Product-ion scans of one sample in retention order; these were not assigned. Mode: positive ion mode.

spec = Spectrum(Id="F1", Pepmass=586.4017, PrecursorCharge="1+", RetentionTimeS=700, mz=np.array([137.0545, 341.1863, 362.3284, 431.3806, 435.4007, 469.4355, 481.4713, 486.3999, 487.2982, 493.3037, 505.5093, 523.3988, 526.3087, 541.2833, 543.0107, 545.2661, 568.3108, 569.3627]), relInt=np.array([4, 6, 6, 9, 8, 5, 6, 5, 100, 4, 12, 10, 10, 16, 5, 8, 19, 91]))

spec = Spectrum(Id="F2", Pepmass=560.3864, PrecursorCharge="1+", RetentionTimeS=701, mz=np.array([137.0364, 255.2842, 292.3068, 306.1758, 422.4489, 479.4172, 487.3919, 497.0490, 500.2211, 502.1443, 504.2577, 514.4093, 515.3894, 516.2531, 518.4438, 524.0798, 542.4828, 543.2739]), relInt=np.array([14, 13, 19, 15, 16, 34, 31, 47, 36, 23, 49, 14, 48, 14, 17, 15, 100, 37]))

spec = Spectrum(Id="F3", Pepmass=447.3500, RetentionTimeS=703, mz=np.array([99.0927, 141.0404, 149.0216, 154.9722, 192.9990, 210.9827, 241.0074, 289.0442, 297.1250, 307.2310, 311.1992, 312.1666, 384.2620, 391.2083, 402.0847, 429.2538, 430.2663, 431.1384]), relInt=np.array([17, 66, 8, 4, 8, 17, 6, 100, 5, 43, 89, 7, 7, 63, 14, 18, 12, 72]))

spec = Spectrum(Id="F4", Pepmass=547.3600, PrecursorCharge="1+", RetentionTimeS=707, mz=np.array([288.3084, 325.1157, 341.0905, 362.3555, 405.3766, 441.3182, 442.3736, 455.3214, 484.4691, 487.3913, 488.3651, 489.3125, 491.4790, 502.2418, 515.2322, 529.2848, 530.2744, 538.3458]), relInt=np.array([3, 3, 3, 20, 9, 3, 6, 4, 9, 16, 10, 6, 3, 100, 4, 52, 9, 6]))

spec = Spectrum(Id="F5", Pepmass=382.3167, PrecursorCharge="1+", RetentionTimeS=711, mz=np.array([103.0956, 175.0975, 226.2685, 228.1045, 306.2133, 319.2646, 322.1307, 323.1646, 324.0723, 325.0748, 326.2935, 336.2029, 337.1893, 346.1994, 347.3578, 352.7365, 364.1845, 365.2062]), relInt=np.array([100, 38, 3, 3, 4, 9, 9, 7, 3, 6, 7, 6, 59, 3, 4, 4, 43, 19]))

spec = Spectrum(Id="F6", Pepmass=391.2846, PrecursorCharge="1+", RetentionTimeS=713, mz=np.array([113.0251, 148.9357, 166.9184, 260.9635, 279.0639, 335.1748, 346.3310, 373.1965]), relInt=np.array([31, 88, 20, 19, 100, 4, 2, 7]))

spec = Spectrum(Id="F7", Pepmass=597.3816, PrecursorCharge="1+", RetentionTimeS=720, mz=np.array([356.1812, 449.2171, 482.2632, 494.5157, 495.3141, 498.2141, 505.2281, 520.1639, 522.0502, 534.4147, 537.3585, 541.2224, 542.4431, 552.4196, 561.3394, 578.9094, 579.5344, 590.2970]), relInt=np.array([27, 77, 29, 34, 26, 61, 91, 33, 36, 63, 42, 34, 38, 100, 35, 52, 82, 27]))

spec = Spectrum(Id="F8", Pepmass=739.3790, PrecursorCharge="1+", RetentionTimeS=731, mz=np.array([279.1902, 351.1378, 477.3360, 528.2565, 545.2365, 554.5203, 604.1805, 618.4302, 641.6096, 648.4298, 651.4901, 652.3257, 681.6050, 686.1034, 694.3848, 707.4745, 721.3984, 722.2637]), relInt=np.array([10, 17, 11, 14, 41, 38, 12, 10, 27, 10, 18, 24, 11, 9, 18, 25, 100, 21]))

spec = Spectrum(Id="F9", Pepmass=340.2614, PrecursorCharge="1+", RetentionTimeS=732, mz=np.array([136.0990, 195.0252, 209.0310, 248.3125, 253.2637, 266.3058, 267.1729, 276.1533, 280.2560, 283.1343, 284.1138, 295.0995, 296.3031, 304.2571, 305.2490, 308.3224, 322.2577, 323.2519]), relInt=np.array([7, 6, 8, 7, 8, 19, 12, 7, 21, 7, 20, 55, 6, 14, 8, 7, 100, 29]))

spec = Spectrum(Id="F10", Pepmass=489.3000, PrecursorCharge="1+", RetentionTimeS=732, mz=np.array([176.9926, 319.1067, 320.1126, 321.1151, 375.1738, 376.1755, 377.1783, 432.2361, 433.2415]), relInt=np.array([2, 4, 14, 13, 10, 54, 100, 4, 15]))

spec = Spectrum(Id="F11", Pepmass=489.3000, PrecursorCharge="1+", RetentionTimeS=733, mz=np.array([376.2282, 377.1826, 431.4506, 432.2715, 433.2435, 434.1103]), relInt=np.array([6, 11, 2, 32, 100, 2]))

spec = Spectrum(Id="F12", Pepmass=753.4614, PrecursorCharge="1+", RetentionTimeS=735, mz=np.array([211.1417, 267.1630, 396.3218, 487.4992, 521.5287, 568.4548, 621.3850, 623.5126, 632.4935, 635.9798, 655.7930, 687.6514, 690.2164, 693.3873, 705.3892, 723.0228, 735.5815, 736.6368]), relInt=np.array([9, 100, 4, 6, 5, 7, 6, 4, 4, 5, 7, 5, 4, 6, 3, 4, 14, 32]))

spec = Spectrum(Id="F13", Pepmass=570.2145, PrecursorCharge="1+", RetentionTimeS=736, mz=np.array([227.1862, 293.2359, 311.2626, 363.2775, 385.2366, 386.3602, 391.2847, 449.1237, 465.1415, 483.3264, 507.4562, 511.8532, 514.3051, 525.3409, 526.4443, 552.2552, 553.2502, 562.0033]), relInt=np.array([3, 3, 14, 3, 95, 5, 5, 18, 9, 4, 11, 3, 12, 18, 3, 100, 41, 3]))

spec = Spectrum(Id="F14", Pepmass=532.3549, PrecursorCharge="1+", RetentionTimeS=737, mz=np.array([319.1098, 375.1725, 431.2350, 487.2974, 532.3547]), relInt=np.array([4, 100, 78, 27, 5]))

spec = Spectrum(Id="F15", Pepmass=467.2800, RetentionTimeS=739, mz=np.array([123.0721, 136.1290, 184.1793, 267.3119, 346.1802, 389.3181, 393.0406, 404.3905, 407.2138, 407.8625, 409.2176, 411.1869, 422.4998, 424.0819, 431.4131, 449.2887, 450.1925, 451.1439]), relInt=np.array([4, 3, 5, 4, 5, 3, 10, 17, 11, 9, 5, 10, 14, 4, 11, 100, 36, 4]))

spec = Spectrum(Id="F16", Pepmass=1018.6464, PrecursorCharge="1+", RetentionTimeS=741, mz=np.array([382.4241, 462.3916, 531.2710, 532.2451, 534.4531, 683.5336, 687.8513, 706.1809, 744.3839, 757.1857, 796.0399, 812.9531, 878.5565, 899.6973, 907.1420, 942.3669, 1000.7134, 1001.8502]), relInt=np.array([25, 28, 78, 100, 25, 30, 37, 42, 32, 43, 32, 36, 38, 31, 34, 53, 32, 30]))

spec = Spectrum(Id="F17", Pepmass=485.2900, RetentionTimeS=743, mz=np.array([319.1159, 333.2970, 339.3170, 397.3644, 409.7317, 411.4725, 421.4584, 422.3422, 426.0413, 427.1176, 429.3336, 430.1477, 439.9904, 443.9778, 449.3046, 467.2042, 468.2234, 476.9839]), relInt=np.array([6, 12, 5, 8, 6, 8, 6, 19, 6, 5, 100, 5, 19, 7, 7, 43, 43, 18]))

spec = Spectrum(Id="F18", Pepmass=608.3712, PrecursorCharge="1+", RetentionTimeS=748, mz=np.array([267.2139, 337.4057, 465.3448, 467.4270, 478.3620, 507.4505, 509.4128, 510.4681, 535.3079, 545.4473, 546.8589, 550.4333, 552.4017, 553.3580, 563.5092, 573.5217, 590.4266, 591.4619]), relInt=np.array([35, 11, 21, 16, 17, 19, 21, 19, 12, 19, 35, 12, 38, 35, 32, 11, 100, 59]))

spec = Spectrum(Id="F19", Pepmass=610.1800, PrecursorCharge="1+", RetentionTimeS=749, mz=np.array([149.0450, 167.0555, 221.0845, 225.0433, 239.0952, 266.9992, 268.9783, 281.0517, 285.0099, 299.0620, 326.9659, 339.0412, 344.9768, 355.0701, 400.9849, 415.0379, 418.9958, 508.2634]), relInt=np.array([43, 12, 55, 7, 26, 14, 5, 28, 100, 46, 3, 3, 15, 96, 29, 9, 16, 3]))

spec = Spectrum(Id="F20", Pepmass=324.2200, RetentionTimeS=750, mz=np.array([323.2782, 324.1813, 324.2879, 324.3352]), relInt=np.array([64, 69, 100, 56]))

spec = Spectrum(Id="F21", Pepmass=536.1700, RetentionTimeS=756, mz=np.array([281.0328, 433.2958, 434.2577, 435.2622, 489.3730, 490.3334, 491.3577, 503.1509, 517.7855, 519.1681]), relInt=np.array([24, 5, 8, 2, 6, 41, 19, 34, 2, 100]))

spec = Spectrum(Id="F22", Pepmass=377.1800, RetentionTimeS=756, mz=np.array([263.0472, 264.0499, 265.0521, 319.1092, 320.1129, 321.1154, 377.1786]), relInt=np.array([6, 20, 25, 5, 40, 96, 100]))

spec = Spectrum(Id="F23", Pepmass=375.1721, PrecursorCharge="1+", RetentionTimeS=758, mz=np.array([263.0468, 319.1096, 375.1724]), relInt=np.array([51, 100, 53]))

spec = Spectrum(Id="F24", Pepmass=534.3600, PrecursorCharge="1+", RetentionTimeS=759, mz=np.array([97.0834, 135.0723, 150.9242, 375.1689, 376.1756, 377.1788, 418.5092, 431.2290, 432.2386, 433.2411, 485.4824, 488.2996, 489.3034, 526.9098, 534.3610]), relInt=np.array([3, 2, 3, 17, 75, 100, 2, 6, 39, 94, 3, 6, 40, 3, 11]))

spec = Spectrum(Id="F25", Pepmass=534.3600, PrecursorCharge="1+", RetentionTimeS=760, mz=np.array([431.2227, 432.2401, 433.2415, 487.4063, 488.3520, 489.2839, 490.1676]), relInt=np.array([2, 14, 19, 4, 45, 100, 2]))

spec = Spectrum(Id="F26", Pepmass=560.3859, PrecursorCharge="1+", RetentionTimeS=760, mz=np.array([253.2543, 321.2553, 361.4080, 388.3896, 403.3134, 449.4548, 462.4755, 479.2860, 484.2541, 485.4601, 487.3982, 497.3818, 500.3894, 504.2531, 515.5101, 530.2714, 542.4849, 543.2226]), relInt=np.array([9, 12, 9, 8, 14, 10, 8, 18, 8, 8, 100, 16, 11, 18, 84, 9, 30, 58]))

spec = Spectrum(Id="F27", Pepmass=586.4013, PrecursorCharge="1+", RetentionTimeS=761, mz=np.array([269.1788, 375.2878, 431.2807, 482.2024, 487.3233, 523.3641, 526.3327, 527.2877, 541.2935, 545.2207, 550.3391, 568.2560, 569.5062, 586.3984]), relInt=np.array([3, 2, 13, 2, 100, 3, 12, 2, 8, 16, 4, 9, 19, 4]))

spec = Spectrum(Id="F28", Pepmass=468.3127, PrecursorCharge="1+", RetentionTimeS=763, mz=np.array([104.1072, 105.1105, 184.0734, 185.0771, 286.2463, 451.3021]), relInt=np.array([41, 12, 100, 27, 3, 10]))

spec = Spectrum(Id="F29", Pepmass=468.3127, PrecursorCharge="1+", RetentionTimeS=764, mz=np.array([104.0707, 105.1320, 184.0574, 185.0403, 450.3699, 451.3659, 452.2979]), relInt=np.array([12, 3, 26, 7, 17, 100, 3]))

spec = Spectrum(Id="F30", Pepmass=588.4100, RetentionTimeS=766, mz=np.array([485.1573, 487.4350, 488.3184, 489.3540, 507.5423, 525.3478, 527.3067, 528.4175, 530.4112, 531.2783, 532.3663, 543.4701, 544.3672, 545.3795, 546.3220, 547.3207, 570.3804, 571.4277]), relInt=np.array([17, 33, 36, 40, 12, 37, 18, 19, 21, 33, 21, 59, 33, 17, 17, 23, 58, 100]))

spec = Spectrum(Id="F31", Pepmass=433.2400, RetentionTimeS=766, mz=np.array([98.9844, 147.1173, 186.9948, 208.9532, 210.9502, 212.9469, 244.9961, 320.1124, 320.9197, 321.1152, 322.9158, 376.1752, 377.1793]), relInt=np.array([100, 3, 3, 23, 29, 3, 3, 6, 5, 8, 5, 13, 37]))

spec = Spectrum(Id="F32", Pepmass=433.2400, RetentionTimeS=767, mz=np.array([141.1443, 210.9669, 269.0422, 275.2615, 289.0850, 319.0338, 320.9533, 322.9390, 375.4113, 376.1967, 377.1887, 378.2333, 415.2526]), relInt=np.array([3, 3, 2, 3, 4, 3, 22, 19, 3, 31, 100, 3, 8]))

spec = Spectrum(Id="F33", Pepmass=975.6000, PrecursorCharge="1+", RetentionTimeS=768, mz=np.array([263.1177, 319.1875, 375.1341, 376.1426, 377.2118, 431.3239, 432.2357, 487.3601, 488.3900, 489.3968, 648.2308, 709.4991, 833.4613, 835.5048, 873.2489, 919.6476, 920.3578, 958.8549]), relInt=np.array([9, 30, 34, 42, 33, 38, 52, 49, 100, 29, 8, 8, 12, 11, 15, 15, 14, 10]))

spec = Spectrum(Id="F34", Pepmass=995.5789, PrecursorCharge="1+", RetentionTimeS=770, mz=np.array([509.3148, 510.6022, 628.3792, 693.5288, 843.8015, 848.5748, 865.7515, 874.3782, 883.5902, 896.5610, 903.7275, 932.7065, 939.5024, 950.0823, 957.5137, 959.8047, 977.5366, 978.6398]), relInt=np.array([100, 3, 4, 3, 4, 8, 6, 3, 3, 6, 9, 6, 47, 9, 8, 5, 6, 4]))

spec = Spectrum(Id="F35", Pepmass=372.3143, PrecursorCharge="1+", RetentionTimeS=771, mz=np.array([85.0020, 129.0549, 211.2504, 242.1940, 259.2050, 260.1783, 283.3150, 309.3663, 312.3092, 313.2656, 314.2145, 327.1806, 354.2743, 355.2834, 356.1717]), relInt=np.array([15, 2, 17, 3, 4, 8, 3, 5, 3, 100, 6, 15, 8, 7, 5]))

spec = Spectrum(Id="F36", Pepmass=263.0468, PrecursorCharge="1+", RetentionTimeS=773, mz=np.array([147.0954, 150.1781, 175.1367, 183.0931, 189.1794, 191.0599, 203.0266, 205.2494, 207.1405, 220.0253, 222.1740, 226.1618, 227.1480, 231.1762, 231.8635, 235.1782, 245.2202, 246.1583]), relInt=np.array([7, 3, 12, 6, 5, 5, 21, 9, 8, 4, 4, 4, 9, 3, 5, 4, 100, 9]))

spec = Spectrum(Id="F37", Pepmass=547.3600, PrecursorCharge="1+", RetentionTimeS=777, mz=np.array([336.2782, 362.3059, 404.2890, 405.3876, 442.4680, 446.3463, 466.3792, 475.4977, 487.4395, 488.4224, 489.3307, 502.2779, 503.4631, 504.5016, 529.3542, 530.3829, 538.4252, 539.0586]), relInt=np.array([2, 13, 3, 3, 3, 3, 3, 4, 14, 8, 8, 100, 4, 3, 47, 76, 13, 4]))

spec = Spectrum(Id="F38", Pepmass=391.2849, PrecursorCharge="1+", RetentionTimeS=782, mz=np.array([113.0623, 148.9597, 166.9937, 261.1284, 279.1341, 346.2499, 373.3366]), relInt=np.array([40, 91, 16, 20, 100, 3, 8]))

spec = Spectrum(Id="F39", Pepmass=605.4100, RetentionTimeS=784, mz=np.array([195.0820, 265.2816, 267.2173, 363.3208, 505.2772, 513.2300, 531.5030, 542.3360, 545.5586, 546.4375, 547.3616, 560.4252, 569.5948, 570.4332, 587.3783, 588.4468]), relInt=np.array([2, 7, 3, 5, 3, 5, 3, 2, 4, 21, 100, 5, 2, 3, 12, 3]))

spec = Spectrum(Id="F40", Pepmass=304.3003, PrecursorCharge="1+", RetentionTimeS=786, mz=np.array([91.1137, 113.0444, 165.1261, 171.1209, 202.2000, 212.1776, 216.1642, 219.1392, 241.1689, 244.0927, 245.1210, 256.0557, 258.8671, 259.7111, 268.9886, 273.1690, 286.1320, 287.1268]), relInt=np.array([8, 11, 6, 6, 8, 68, 5, 6, 20, 13, 5, 17, 30, 13, 5, 5, 46, 100]))

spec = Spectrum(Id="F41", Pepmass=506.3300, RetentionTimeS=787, mz=np.array([176.9394, 194.9791, 269.1445, 273.3221, 313.2883, 353.3035, 415.2655, 419.3805, 425.3677, 433.1321, 443.2806, 451.3360, 461.4150, 488.3789, 489.3293, 490.2267]), relInt=np.array([3, 31, 2, 3, 6, 7, 30, 6, 2, 4, 5, 7, 8, 11, 100, 3]))

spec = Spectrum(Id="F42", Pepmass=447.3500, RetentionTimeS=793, mz=np.array([99.1356, 141.0781, 149.0685, 287.8678, 289.1058, 307.1798, 321.1069, 342.7901, 384.3428, 387.2038, 391.2081, 401.4012, 402.3658, 405.0910, 429.3105, 430.2195, 431.0437, 431.6886]), relInt=np.array([24, 98, 7, 7, 100, 46, 7, 8, 11, 10, 17, 9, 10, 7, 30, 10, 95, 7]))

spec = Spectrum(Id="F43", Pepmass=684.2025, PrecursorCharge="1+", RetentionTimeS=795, mz=np.array([100.1116, 149.0449, 167.0547, 207.0321, 221.0843, 225.0429, 239.0949, 281.0515, 285.0093, 299.0621, 341.0182, 355.0698, 359.0287, 400.9843, 418.9970, 429.0887, 475.0054, 489.0591]), relInt=np.array([3, 26, 5, 3, 34, 28, 16, 11, 20, 16, 57, 57, 100, 12, 6, 32, 5, 3]))

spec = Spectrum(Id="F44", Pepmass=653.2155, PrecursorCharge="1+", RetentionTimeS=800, mz=np.array([239.0808, 341.3307, 468.4208, 469.3120, 479.4452, 517.4774, 532.3959, 553.4258, 561.2758, 568.0130, 577.6503, 593.3524, 595.4329, 605.3606, 609.8718, 616.7098, 634.9077, 635.5938]), relInt=np.array([33, 59, 90, 31, 46, 40, 35, 32, 39, 33, 46, 34, 50, 34, 41, 58, 80, 100]))

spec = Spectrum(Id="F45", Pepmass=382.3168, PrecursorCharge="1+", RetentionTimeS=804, mz=np.array([103.0249, 123.0560, 175.0089, 319.1156, 322.3132, 323.1718, 324.1541, 325.1501, 333.9174, 336.2265, 337.2179, 337.9395, 338.9112, 341.0714, 346.3478, 352.3191, 364.2696, 365.2752]), relInt=np.array([100, 4, 47, 10, 5, 7, 6, 6, 4, 5, 86, 4, 4, 6, 7, 6, 48, 26]))

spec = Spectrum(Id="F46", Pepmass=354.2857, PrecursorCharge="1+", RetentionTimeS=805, mz=np.array([103.0692, 175.0520, 267.0112, 309.2407, 336.2832, 337.2337]), relInt=np.array([100, 66, 2, 3, 9, 33]))

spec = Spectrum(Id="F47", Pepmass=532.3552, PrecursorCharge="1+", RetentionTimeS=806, mz=np.array([319.1099, 375.1728, 431.2354, 487.2980, 532.3552]), relInt=np.array([4, 100, 79, 28, 5]))

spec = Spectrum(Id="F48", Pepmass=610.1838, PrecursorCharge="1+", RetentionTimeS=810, mz=np.array([147.0655, 149.0450, 167.0555, 221.0845, 225.0433, 239.0948, 266.9992, 268.9793, 281.0512, 285.0099, 299.0621, 326.9663, 339.0390, 344.9767, 355.0702, 400.9844, 415.0371, 418.9954]), relInt=np.array([3, 43, 11, 49, 7, 27, 13, 4, 31, 100, 42, 4, 3, 15, 72, 25, 7, 14]))

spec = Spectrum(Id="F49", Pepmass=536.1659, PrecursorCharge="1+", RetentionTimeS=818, mz=np.array([147.0657, 149.0449, 167.0554, 221.0842, 223.0636, 225.0427, 239.0948, 281.0513, 283.0297, 299.0620, 326.9655, 341.0185, 344.9765, 355.0691, 359.0287, 378.1805, 415.0368]), relInt=np.array([4, 67, 16, 12, 8, 9, 6, 73, 2, 100, 9, 8, 36, 2, 13, 2, 17]))

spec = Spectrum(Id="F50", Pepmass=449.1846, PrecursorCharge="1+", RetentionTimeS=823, mz=np.array([146.9689, 154.9511, 165.0232, 243.0352, 313.2694, 393.1836, 404.3150, 417.1932]), relInt=np.array([6, 2, 2, 100, 30, 2, 11, 26]))

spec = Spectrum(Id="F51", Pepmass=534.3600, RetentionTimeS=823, mz=np.array([195.0032, 340.2900, 347.9243, 375.1714, 376.1756, 377.1785, 431.2359, 432.2381, 433.2406, 474.8721, 488.3004, 489.3039, 534.3584]), relInt=np.array([5, 3, 2, 10, 39, 50, 4, 41, 100, 5, 9, 62, 24]))

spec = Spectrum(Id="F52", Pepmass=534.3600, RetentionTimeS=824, mz=np.array([432.2555, 433.2513, 488.2514, 489.2875, 516.1480]), relInt=np.array([7, 15, 18, 100, 2]))

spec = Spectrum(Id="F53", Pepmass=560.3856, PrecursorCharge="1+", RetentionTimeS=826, mz=np.array([211.0066, 283.3261, 311.1642, 313.2244, 371.0459, 417.1502, 429.3389, 430.3766, 450.4614, 471.3707, 479.3352, 487.3730, 497.3746, 503.2475, 515.3520, 525.3846, 542.3839, 543.3663]), relInt=np.array([10, 10, 10, 11, 10, 8, 9, 9, 18, 10, 22, 26, 24, 9, 100, 15, 76, 57]))

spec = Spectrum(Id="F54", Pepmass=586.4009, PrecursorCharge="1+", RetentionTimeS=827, mz=np.array([309.2394, 346.0002, 409.4016, 415.3882, 431.3800, 486.3307, 487.4199, 505.4147, 510.4490, 523.4685, 526.3258, 528.4633, 541.5512, 545.1763, 550.3667, 551.4679, 568.4812, 569.5213]), relInt=np.array([9, 5, 5, 12, 6, 8, 99, 15, 5, 36, 17, 6, 40, 9, 11, 12, 38, 100]))

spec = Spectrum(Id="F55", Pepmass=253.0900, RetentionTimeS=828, mz=np.array([113.1262, 125.1452, 139.1848, 141.1643, 165.1829, 169.0922, 175.1456, 177.0779, 183.1104, 193.0784, 195.1194, 197.0662, 207.1703, 210.1083, 211.0497, 217.1824, 235.1782, 236.0492]), relInt=np.array([3, 5, 3, 5, 6, 9, 6, 3, 4, 9, 29, 2, 13, 4, 45, 25, 100, 4]))

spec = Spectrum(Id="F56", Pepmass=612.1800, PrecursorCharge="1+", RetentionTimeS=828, mz=np.array([149.0449, 221.0843, 223.0510, 223.0804, 239.0947, 279.1149, 281.0513, 285.0097, 287.0061, 299.0623, 301.0589, 335.1775, 355.0700, 356.0699, 357.0679, 417.0358, 539.1021, 595.1607]), relInt=np.array([26, 37, 18, 14, 11, 47, 12, 30, 20, 15, 14, 14, 62, 35, 100, 12, 21, 12]))

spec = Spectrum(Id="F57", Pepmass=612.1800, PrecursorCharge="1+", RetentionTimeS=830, mz=np.array([355.0471, 356.0853, 357.0635, 579.2469, 595.1837, 596.1707]), relInt=np.array([13, 8, 27, 2, 100, 3]))

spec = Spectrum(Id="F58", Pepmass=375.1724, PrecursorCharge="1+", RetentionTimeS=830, mz=np.array([263.0471, 319.1099, 375.1727]), relInt=np.array([50, 100, 52]))

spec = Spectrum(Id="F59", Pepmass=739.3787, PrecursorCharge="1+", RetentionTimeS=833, mz=np.array([309.3308, 347.3873, 429.3810, 477.3325, 545.4106, 554.4991, 563.2928, 565.4587, 575.5824, 641.6582, 647.2191, 652.5009, 681.2380, 683.2838, 704.5172, 707.6193, 721.3711, 722.3365]), relInt=np.array([11, 13, 12, 11, 19, 30, 14, 12, 13, 48, 16, 15, 17, 17, 11, 13, 100, 36]))

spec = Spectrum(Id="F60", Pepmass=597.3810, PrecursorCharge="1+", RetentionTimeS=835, mz=np.array([184.0378, 337.2213, 407.2127, 412.3868, 467.5294, 516.3884, 534.5110, 535.2001, 537.2911, 538.2648, 541.1906, 552.3781, 553.2444, 561.3087, 579.4282, 580.2114, 582.1722, 588.6540]), relInt=np.array([32, 44, 25, 27, 25, 33, 67, 25, 61, 26, 47, 64, 34, 28, 100, 81, 32, 23]))

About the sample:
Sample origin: Mus musculus
Acquired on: LTQ Orbitrap Velos
Preparation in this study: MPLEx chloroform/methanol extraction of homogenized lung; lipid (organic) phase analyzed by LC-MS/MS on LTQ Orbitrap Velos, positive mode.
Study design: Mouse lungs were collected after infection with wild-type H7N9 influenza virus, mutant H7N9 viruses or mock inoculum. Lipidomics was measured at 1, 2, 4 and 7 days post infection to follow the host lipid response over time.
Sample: time: 4 days; method: lipidomics LC-MS/MS positive mode, LTQ Orbitrap Velos; material: lung
Project: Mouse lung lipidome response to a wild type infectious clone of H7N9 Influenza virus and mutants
